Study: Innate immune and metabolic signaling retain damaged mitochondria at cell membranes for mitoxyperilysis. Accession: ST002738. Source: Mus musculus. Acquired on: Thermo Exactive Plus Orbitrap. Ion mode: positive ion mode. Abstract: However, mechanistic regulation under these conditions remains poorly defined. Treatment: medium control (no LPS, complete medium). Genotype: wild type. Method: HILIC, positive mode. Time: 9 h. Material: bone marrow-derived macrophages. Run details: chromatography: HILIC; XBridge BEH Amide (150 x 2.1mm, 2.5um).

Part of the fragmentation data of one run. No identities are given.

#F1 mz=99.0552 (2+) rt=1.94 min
[54.0341:0.9]
[55.0375:2.9]
[56.0498:4.4]
[57.0451:20.9]
[57.0575:2.8]
[58.0291:33.5]
[58.0528:6.5]
[58.0655:3.1]
[59.0606:1.0]
[71.0492:0.9]
[71.0605:3.4]
[72.0445:22.6]
[81.0448:0.8]
[81.0699:3.4]
[82.0417:2.1]
[82.0481:14.1]
[82.0652:2.2]
[84.0557:0.9]
[99.0553:100.0]

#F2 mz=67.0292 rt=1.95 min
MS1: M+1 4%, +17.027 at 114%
[67.0292:100.0]
[67.0543:1.2]

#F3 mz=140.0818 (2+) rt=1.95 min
[56.0499:1.4]
[57.0450:6.8]
[58.0290:100.0]
[70.0653:1.7]
[71.0605:1.2]
[72.0808:3.9]
[81.0209:11.9]
[97.0761:1.0]
[98.0713:41.6]
[99.0316:2.0]
[99.0553:46.6]
[99.0997:1.0]
[112.0949:1.2]
[122.0713:18.8]
[140.0819:41.0]

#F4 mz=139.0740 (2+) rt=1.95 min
[57.0212:18.4]
[58.0290:7.9]
[68.9972:9.3]
[70.0652:26.1]
[81.0699:10.3]
[84.0809:10.1]
[94.0652:10.1]
[96.0808:22.0]
[97.0761:85.9]
[98.0475:100.0]
[98.0713:7.7]
[98.0965:90.8]
[110.0838:13.4]
[111.0077:10.5]
[111.0917:89.6]
[122.0964:18.7]
[124.0994:10.0]
[139.0745:21.8]

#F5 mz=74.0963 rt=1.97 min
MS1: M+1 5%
[74.0964:100.0]

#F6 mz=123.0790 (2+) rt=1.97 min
[82.0526:100.0]
[123.0791:5.5]

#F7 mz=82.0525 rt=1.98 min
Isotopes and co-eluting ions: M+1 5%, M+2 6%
[54.0342:15.7]
[55.0375:79.9]
[67.0292:12.6]
[82.0525:100.0]

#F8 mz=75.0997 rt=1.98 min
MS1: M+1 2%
[58.0290:0.6]
[75.0998:100.0]

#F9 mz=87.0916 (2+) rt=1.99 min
[59.0495:0.7]
[59.0607:3.8]
[70.0652:38.4]
[87.0917:100.0]

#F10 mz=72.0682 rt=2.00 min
[54.0342:23.9]
[55.0420:83.2]
[55.0546:100.0]
[57.0576:33.0]

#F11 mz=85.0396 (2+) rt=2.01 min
[85.0396:100.0]
[85.0760:1.4]

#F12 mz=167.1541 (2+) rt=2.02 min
[70.0652:2.5]
[96.0808:1.9]
[98.0964:1.1]
[112.1121:2.4]
[122.0965:14.7]
[124.1122:6.0]
[125.0823:21.2]
[125.1074:3.2]
[126.1278:0.6]
[138.1153:0.6]
[139.1231:1.6]
[150.1280:1.2]
[167.1544:100.0]

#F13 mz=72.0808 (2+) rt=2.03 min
[54.0342:0.9]
[55.0420:2.3]
[55.0546:6.6]
[56.0498:0.5]
[57.0576:2.4]
[72.0808:100.0]

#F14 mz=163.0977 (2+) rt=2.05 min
[54.0342:100.0]
[55.0546:4.0]
[57.0702:12.0]
[81.0448:65.4]
[82.0525:2.7]
[83.0853:1.7]
[89.0597:9.3]
[98.0714:2.1]
[101.0962:1.9]
[107.0704:2.6]
[122.0476:1.8]
[122.0713:61.5]
[123.0791:2.8]
[136.0870:5.1]
[140.0820:4.0]
[163.0979:33.4]

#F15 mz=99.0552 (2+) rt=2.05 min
[54.0341:2.4]
[55.0375:1.5]
[56.0498:10.6]
[57.0450:20.0]
[57.0576:3.4]
[58.0290:38.2]
[58.0528:4.7]
[58.0654:5.3]
[70.0653:0.7]
[71.0492:1.5]
[71.0604:3.8]
[71.0686:2.1]
[72.0444:22.0]
[77.4998:0.6]
[81.0448:2.1]
[81.0699:5.1]
[81.8552:0.6]
[82.0418:2.5]
[82.0481:13.9]
[82.0652:7.6]
[96.5279:0.6]
[99.0553:100.0]

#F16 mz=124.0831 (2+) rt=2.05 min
[82.0526:0.8]
[83.0240:0.9]
[83.0561:1.5]
[83.0604:4.9]
[124.0870:100.0]

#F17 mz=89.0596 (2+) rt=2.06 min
[50.5831:2.1]
[59.8180:2.2]
[59.8946:2.2]
[67.5089:2.5]
[69.5995:2.3]
[71.0686:10.9]
[72.0444:16.9]
[72.0808:4.8]
[89.0597:100.0]
[109.3729:2.6]

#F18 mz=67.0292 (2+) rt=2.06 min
[67.0292:100.0]
[67.0543:0.7]

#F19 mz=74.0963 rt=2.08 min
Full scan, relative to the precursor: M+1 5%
[74.0964:100.0]

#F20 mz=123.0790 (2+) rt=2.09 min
[82.0526:100.0]
[123.0791:5.6]

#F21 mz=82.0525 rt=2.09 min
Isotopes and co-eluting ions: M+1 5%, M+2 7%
[54.0342:16.8]
[55.0375:65.6]
[67.0291:12.8]
[82.0526:100.0]

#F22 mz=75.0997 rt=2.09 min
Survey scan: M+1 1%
[75.0998:100.0]

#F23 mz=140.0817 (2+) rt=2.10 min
[56.0498:1.2]
[57.0450:6.4]
[58.0290:100.0]
[70.0652:1.4]
[72.0808:3.6]
[81.0209:7.0]
[98.0713:38.2]
[98.0965:1.2]
[99.0313:1.2]
[99.0553:43.6]
[99.0998:1.1]
[112.0950:1.3]
[122.0713:19.1]
[140.0819:36.3]

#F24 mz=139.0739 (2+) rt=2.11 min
[56.0497:5.9]
[57.0212:18.5]
[57.0450:6.0]
[58.0290:11.6]
[68.9972:12.6]
[70.0652:17.4]
[81.0699:7.7]
[84.0808:8.5]
[96.0808:18.2]
[97.0761:59.0]
[98.0475:100.0]
[98.0713:7.3]
[98.0964:63.9]
[110.0838:7.9]
[111.0076:6.7]
[111.0917:65.2]
[122.0964:15.9]
[124.0995:8.9]
[139.0743:25.9]

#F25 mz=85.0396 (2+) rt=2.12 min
[85.0397:100.0]
[85.0760:1.5]

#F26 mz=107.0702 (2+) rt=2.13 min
[63.0443:1.2]
[66.0340:100.0]
[79.0543:1.7]
[80.0496:1.2]
[89.0597:16.4]
[91.0543:1.2]
[95.6923:1.0]
[105.0699:1.3]

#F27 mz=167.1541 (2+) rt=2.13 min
[70.0652:2.4]
[96.0808:1.6]
[112.1120:3.0]
[122.0965:15.6]
[124.1121:6.7]
[125.0822:100.0]
[125.1073:3.2]
[139.1230:1.4]
[167.1543:98.7]

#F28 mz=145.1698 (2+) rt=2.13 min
[57.0702:2.6]
[58.0654:54.0]
[62.9293:5.8]
[72.0808:5.0]
[89.0597:2.5]
[100.1121:100.0]
[103.9555:2.2]
[121.9662:39.1]
[145.1700:19.1]

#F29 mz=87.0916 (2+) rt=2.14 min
[59.0607:3.2]
[70.0652:39.4]
[87.0917:100.0]

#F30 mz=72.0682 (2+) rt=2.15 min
[54.0342:20.7]
[55.0420:56.4]
[55.0546:100.0]
[57.0576:26.1]
